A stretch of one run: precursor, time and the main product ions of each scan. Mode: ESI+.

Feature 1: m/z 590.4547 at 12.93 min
184.030 = 7; 503.365 = 9; 504.957 = 21; 506.089 = 12; 507.992 = 16; 509.003 = 20; 530.582 = 7; 531.606 = 7; 532.441 = 15; 554.479 = 6; 558.549 = 9; 572.408 = 68; 573.377 = 100; 582.023 = 8

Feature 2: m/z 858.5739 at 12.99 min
128.953 = 65; 184.073 = 100; 200.157 = 15; 290.356 = 14; 563.319 = 16; 698.528 = 13; 800.009 = 14; 823.239 = 15

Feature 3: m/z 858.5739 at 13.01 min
518.330 = 55; 738.628 = 17; 739.693 = 19; 772.054 = 36; 773.359 = 100; 776.394 = 64; 777.463 = 78; 798.539 = 44; 799.659 = 30; 800.420 = 48; 801.584 = 38; 814.986 = 42; 826.430 = 19; 840.571 = 26

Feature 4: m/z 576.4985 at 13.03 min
265.248 = 3; 279.171 = 48; 490.839 = 4; 494.036 = 2; 541.484 = 7; 557.789 = 3; 558.558 = 19; 559.446 = 100

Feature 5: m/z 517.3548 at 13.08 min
353.232 = 5; 359.357 = 5; 431.864 = 17; 433.008 = 9; 434.917 = 10; 435.741 = 6; 444.358 = 4; 457.304 = 10; 459.175 = 12; 467.323 = 9; 481.444 = 10; 485.498 = 5; 499.401 = 100; 500.403 = 6

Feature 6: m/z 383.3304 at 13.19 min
157.153 = 8; 163.089 = 9; 199.200 = 7; 245.247 = 8; 253.302 = 6; 271.220 = 6; 295.300 = 8; 301.234 = 10; 323.173 = 12; 324.245 = 7; 325.176 = 8; 355.424 = 8; 365.302 = 100; 366.387 = 6

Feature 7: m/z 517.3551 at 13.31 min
313.337 = 7; 331.182 = 5; 391.457 = 5; 419.399 = 9; 431.959 = 10; 432.861 = 17; 434.939 = 10; 457.244 = 17; 459.304 = 14; 473.175 = 9; 481.482 = 8; 499.452 = 100; 500.457 = 7; 508.665 = 9

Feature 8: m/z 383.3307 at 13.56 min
107.015 = 10; 157.092 = 14; 163.070 = 13; 191.178 = 8; 243.187 = 7; 247.179 = 17; 257.255 = 7; 271.163 = 12; 299.182 = 10; 300.987 = 13; 323.031 = 13; 355.277 = 9; 365.251 = 100; 366.195 = 13

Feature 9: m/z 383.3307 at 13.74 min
157.045 = 6; 197.190 = 6; 213.269 = 5; 229.185 = 5; 243.245 = 5; 247.213 = 15; 253.268 = 6; 271.256 = 10; 323.021 = 9; 327.299 = 10; 339.219 = 6; 365.330 = 91; 366.310 = 11; 383.332 = 100

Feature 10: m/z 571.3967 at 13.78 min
203.043 = 26; 272.324 = 36; 413.342 = 29; 451.409 = 92; 486.166 = 29; 487.123 = 40; 489.001 = 25; 510.974 = 23; 512.096 = 28; 513.148 = 36; 541.083 = 19; 553.424 = 76; 554.446 = 100; 562.970 = 65

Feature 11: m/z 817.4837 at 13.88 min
264.955 = 3; 282.953 = 100; 535.447 = 31; 547.213 = 2; 557.419 = 26; 575.426 = 5

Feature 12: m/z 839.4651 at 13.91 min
286.943 = 100; 569.134 = 4; 720.613 = 8; 760.641 = 2; 821.450 = 3

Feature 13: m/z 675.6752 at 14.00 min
125.000 = 3; 184.073 = 100; 185.077 = 28; 186.078 = 14; 321.315 = 4; 338.341 = 9

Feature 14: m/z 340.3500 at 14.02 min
157.115 = 2; 185.157 = 2; 213.268 = 2; 227.249 = 3; 256.283 = 2; 270.287 = 3; 284.252 = 3; 303.303 = 4; 304.343 = 7; 305.320 = 47; 322.362 = 13; 323.326 = 100; 340.350 = 4

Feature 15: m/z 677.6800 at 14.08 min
184.033 = 26; 185.046 = 2; 304.202 = 2; 321.353 = 3; 338.309 = 50; 339.297 = 100; 340.305 = 50; 593.186 = 2; 617.478 = 3; 619.438 = 3; 659.440 = 5; 661.521 = 2

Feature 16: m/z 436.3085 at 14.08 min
98.975 = 4; 376.289 = 100; 394.299 = 29; 436.310 = 95

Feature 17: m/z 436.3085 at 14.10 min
350.933 = 2; 376.242 = 100; 377.250 = 18; 394.215 = 6; 418.374 = 4

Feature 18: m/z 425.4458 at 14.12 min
113.047 = 13; 245.070 = 15; 313.209 = 36; 339.739 = 22; 341.151 = 22; 343.060 = 66; 344.039 = 23; 365.095 = 43; 367.280 = 55; 367.913 = 16; 382.388 = 13; 389.205 = 21; 407.258 = 100; 408.352 = 56

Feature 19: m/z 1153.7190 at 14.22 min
907.782 = 14; 985.465 = 23; 994.384 = 18; 1035.792 = 17; 1068.549 = 100; 1069.231 = 29; 1071.550 = 65; 1073.732 = 18; 1093.796 = 32; 1095.617 = 26; 1118.051 = 28; 1121.431 = 20; 1135.658 = 15; 1144.854 = 22

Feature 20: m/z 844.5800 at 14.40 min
701.498 = 14; 741.766 = 13; 743.549 = 14; 757.696 = 13; 759.217 = 100; 762.315 = 54; 784.379 = 29; 785.452 = 77; 786.437 = 81; 788.272 = 24; 800.636 = 16; 824.209 = 12; 826.501 = 50; 827.564 = 29

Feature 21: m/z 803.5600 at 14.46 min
184.115 = 2; 203.099 = 7; 204.092 = 5; 219.115 = 100; 220.125 = 75; 221.116 = 18; 505.181 = 2; 561.317 = 3; 562.256 = 2; 729.352 = 4; 730.406 = 10; 784.820 = 2; 785.785 = 14; 786.597 = 39

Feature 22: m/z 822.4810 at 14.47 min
386.119 = 4; 548.302 = 11; 604.300 = 43; 604.917 = 3; 737.161 = 4; 740.560 = 3; 762.797 = 3; 763.586 = 10; 766.474 = 100

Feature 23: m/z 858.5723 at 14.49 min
640.300 = 100; 660.540 = 21; 673.714 = 22; 763.267 = 21; 771.696 = 32; 773.235 = 60; 774.040 = 41; 776.433 = 52; 777.340 = 32; 798.202 = 79; 799.196 = 66; 800.259 = 21; 822.818 = 21; 841.499 = 21

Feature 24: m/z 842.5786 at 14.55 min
380.208 = 19; 633.112 = 22; 659.711 = 38; 675.319 = 26; 700.438 = 16; 713.458 = 14; 722.702 = 62; 739.254 = 18; 757.538 = 26; 758.267 = 47; 760.942 = 21; 783.668 = 100; 785.583 = 42; 824.504 = 14

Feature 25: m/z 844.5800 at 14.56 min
502.602 = 92; 520.638 = 52; 724.630 = 98; 759.417 = 100; 760.363 = 26; 762.693 = 73; 784.568 = 51; 785.623 = 60; 786.785 = 70; 800.358 = 40; 808.610 = 32; 812.655 = 26; 826.507 = 45; 827.805 = 27

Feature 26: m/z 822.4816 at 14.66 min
128.954 = 6; 152.007 = 10; 179.106 = 9; 184.073 = 100; 219.174 = 10; 241.156 = 7; 257.151 = 20; 370.172 = 22; 386.169 = 21; 548.276 = 7; 588.340 = 10; 604.335 = 39; 639.558 = 23; 766.439 = 79

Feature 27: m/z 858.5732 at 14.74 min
673.703 = 9; 755.405 = 11; 773.357 = 20; 774.099 = 10; 776.273 = 17; 777.203 = 22; 795.678 = 7; 798.427 = 22; 799.667 = 31; 800.584 = 100; 814.812 = 9; 836.503 = 7; 840.622 = 23; 841.512 = 19

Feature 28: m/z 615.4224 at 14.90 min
184.928 = 10; 451.441 = 27; 452.317 = 100; 453.301 = 49; 530.007 = 10; 555.264 = 38; 556.395 = 39; 557.424 = 15; 597.337 = 10; 598.409 = 13

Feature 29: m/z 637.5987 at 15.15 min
184.073 = 6; 210.185 = 100; 227.212 = 60; 242.212 = 2; 337.023 = 2; 393.084 = 3; 525.180 = 6; 529.512 = 2; 530.492 = 13; 547.519 = 9; 581.241 = 18

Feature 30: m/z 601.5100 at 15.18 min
203.230 = 3; 204.145 = 5; 269.116 = 4; 270.258 = 7; 313.213 = 61; 314.231 = 100; 315.230 = 63; 344.307 = 3; 519.165 = 3; 543.398 = 3; 583.392 = 6; 584.347 = 4; 593.076 = 2; 601.512 = 84

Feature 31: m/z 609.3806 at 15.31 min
184.028 = 100; 299.118 = 14; 419.228 = 8; 449.262 = 8; 471.354 = 21; 475.344 = 43; 527.095 = 11; 549.112 = 18; 550.253 = 17; 551.370 = 22; 552.746 = 10; 590.451 = 47; 591.523 = 89; 592.510 = 15

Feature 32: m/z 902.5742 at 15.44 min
286.840 = 87; 309.015 = 55; 548.144 = 22; 572.172 = 39; 817.575 = 30; 820.550 = 31; 828.427 = 26; 842.665 = 47; 843.630 = 32; 844.743 = 34; 858.712 = 27; 872.314 = 22; 884.819 = 31; 902.568 = 100

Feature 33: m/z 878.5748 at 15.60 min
287.011 = 67; 579.642 = 14; 618.615 = 29; 739.652 = 13; 776.596 = 13; 790.858 = 13; 791.604 = 100; 792.559 = 17; 793.401 = 16; 796.714 = 14; 818.603 = 13; 819.634 = 58; 820.563 = 25; 861.967 = 12

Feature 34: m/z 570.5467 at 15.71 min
121.074 = 4; 125.166 = 3; 135.089 = 9; 137.119 = 4; 149.082 = 7; 151.151 = 4; 172.183 = 3; 207.221 = 5; 225.204 = 48; 254.319 = 18; 272.337 = 100; 328.352 = 17; 496.654 = 12; 514.679 = 4

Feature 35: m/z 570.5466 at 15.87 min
135.008 = 7; 149.123 = 4; 207.193 = 5; 225.114 = 52; 254.207 = 19; 272.251 = 100; 273.199 = 5; 328.282 = 15; 496.473 = 14; 513.325 = 8; 514.245 = 51; 515.271 = 6; 552.488 = 6; 553.319 = 5

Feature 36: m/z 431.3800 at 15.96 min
163.081 = 12; 165.076 = 100; 166.066 = 68; 167.039 = 58; 191.071 = 11; 205.102 = 22; 206.114 = 18; 207.075 = 16; 219.130 = 11; 220.139 = 11; 402.335 = 37; 403.345 = 27; 412.377 = 33; 413.335 = 44

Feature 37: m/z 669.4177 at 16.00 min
283.305 = 23; 308.235 = 41; 309.244 = 71; 311.251 = 25; 312.306 = 17; 362.322 = 38; 477.395 = 71; 498.156 = 20; 587.172 = 15; 610.567 = 40; 611.415 = 100; 650.870 = 24; 651.553 = 53; 659.320 = 16

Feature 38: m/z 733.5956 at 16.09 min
184.014 = 96; 185.027 = 10; 482.380 = 3; 487.373 = 4; 492.366 = 2; 523.278 = 3; 592.711 = 4; 619.600 = 3; 674.348 = 5; 675.604 = 19; 697.764 = 9; 701.542 = 5; 715.525 = 100; 717.216 = 3

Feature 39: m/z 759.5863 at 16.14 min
184.110 = 100; 448.983 = 14; 502.358 = 17; 513.290 = 16; 570.596 = 24; 574.672 = 24; 618.456 = 19; 638.081 = 14; 681.650 = 15; 699.536 = 29; 700.539 = 62; 701.496 = 21; 741.982 = 26; 742.732 = 14

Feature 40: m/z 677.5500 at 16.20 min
184.073 = 100; 185.077 = 29; 186.078 = 12

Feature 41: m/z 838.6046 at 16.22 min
184.219 = 2; 653.722 = 6; 697.585 = 3; 698.513 = 13; 768.472 = 2; 779.532 = 3; 780.595 = 100; 781.415 = 2; 802.521 = 40; 803.423 = 5; 806.743 = 13; 820.670 = 4

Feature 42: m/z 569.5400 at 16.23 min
121.095 = 4; 123.077 = 5; 135.077 = 9; 137.074 = 5; 149.086 = 5; 151.194 = 3; 153.091 = 3; 207.154 = 5; 225.171 = 46; 254.277 = 21; 271.332 = 9; 272.277 = 100; 328.310 = 12; 496.506 = 12

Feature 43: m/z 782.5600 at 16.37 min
184.027 = 100; 185.011 = 23; 186.030 = 7; 723.562 = 2; 724.531 = 29

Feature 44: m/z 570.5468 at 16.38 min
121.139 = 4; 135.112 = 8; 151.168 = 5; 163.207 = 6; 172.203 = 5; 207.214 = 4; 225.158 = 44; 254.282 = 27; 271.317 = 8; 272.333 = 100; 299.265 = 4; 328.253 = 18; 552.631 = 8; 553.510 = 9

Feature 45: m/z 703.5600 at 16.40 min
184.054 = 100; 185.050 = 26; 186.074 = 9; 684.507 = 5; 685.539 = 11

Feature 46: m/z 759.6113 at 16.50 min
184.131 = 32; 502.462 = 5; 576.543 = 33; 597.585 = 6; 620.195 = 13; 621.229 = 17; 700.491 = 100; 701.556 = 21; 715.663 = 12; 716.578 = 5; 723.458 = 8; 724.659 = 6; 730.800 = 5; 741.683 = 5

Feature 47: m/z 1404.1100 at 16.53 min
701.587 = 71; 702.605 = 100; 703.583 = 34; 715.623 = 3; 716.613 = 4; 884.685 = 47; 885.678 = 78; 886.668 = 35

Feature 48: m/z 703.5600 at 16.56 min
184.095 = 100; 185.102 = 33; 186.120 = 13; 685.636 = 15

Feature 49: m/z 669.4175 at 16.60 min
325.320 = 6; 405.852 = 3; 545.800 = 4; 555.582 = 6; 557.628 = 5; 569.239 = 3; 572.850 = 6; 593.940 = 2; 596.425 = 4; 611.364 = 100; 612.256 = 2; 613.151 = 6; 638.609 = 6; 651.749 = 4

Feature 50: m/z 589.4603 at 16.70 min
131.006 = 3; 193.153 = 3; 251.166 = 5; 265.320 = 4; 299.083 = 3; 327.352 = 3; 485.413 = 4; 502.654 = 5; 507.118 = 4; 529.502 = 8; 531.384 = 100; 545.064 = 3; 570.769 = 11; 571.537 = 26

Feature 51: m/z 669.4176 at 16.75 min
283.306 = 32; 370.437 = 39; 531.211 = 35; 543.325 = 100; 571.333 = 29; 581.409 = 31; 585.193 = 32; 587.348 = 44; 609.785 = 54; 610.858 = 38; 611.502 = 89; 612.859 = 35; 651.415 = 60; 652.498 = 27

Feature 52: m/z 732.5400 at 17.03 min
184.017 = 100; 185.018 = 32; 186.017 = 13; 591.490 = 8

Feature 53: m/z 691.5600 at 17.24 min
125.000 = 3; 184.073 = 100; 185.077 = 28; 186.078 = 12

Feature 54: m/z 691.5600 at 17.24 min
184.018 = 100; 185.044 = 31; 186.036 = 13; 672.797 = 3; 673.561 = 13

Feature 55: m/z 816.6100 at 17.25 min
184.087 = 15; 546.521 = 4; 605.707 = 3; 631.594 = 3; 647.628 = 3; 654.878 = 4; 689.644 = 3; 756.719 = 4; 757.608 = 41; 758.688 = 100; 779.625 = 3; 784.739 = 6; 798.887 = 8; 799.714 = 10

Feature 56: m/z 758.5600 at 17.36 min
184.071 = 100; 185.062 = 25; 186.064 = 11

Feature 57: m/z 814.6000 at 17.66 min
627.572 = 11; 628.606 = 18; 629.582 = 100; 673.611 = 9; 756.590 = 40

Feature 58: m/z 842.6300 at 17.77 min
783.741 = 21; 784.632 = 100; 785.301 = 2; 804.555 = 36; 805.502 = 15

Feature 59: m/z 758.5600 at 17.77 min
125.000 = 4; 184.073 = 100; 185.077 = 24; 186.078 = 10

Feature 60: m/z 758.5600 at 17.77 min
184.066 = 100; 185.038 = 28; 186.082 = 11

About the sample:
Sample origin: Homo sapiens
Instrument: LTQ Velos ETD
Sample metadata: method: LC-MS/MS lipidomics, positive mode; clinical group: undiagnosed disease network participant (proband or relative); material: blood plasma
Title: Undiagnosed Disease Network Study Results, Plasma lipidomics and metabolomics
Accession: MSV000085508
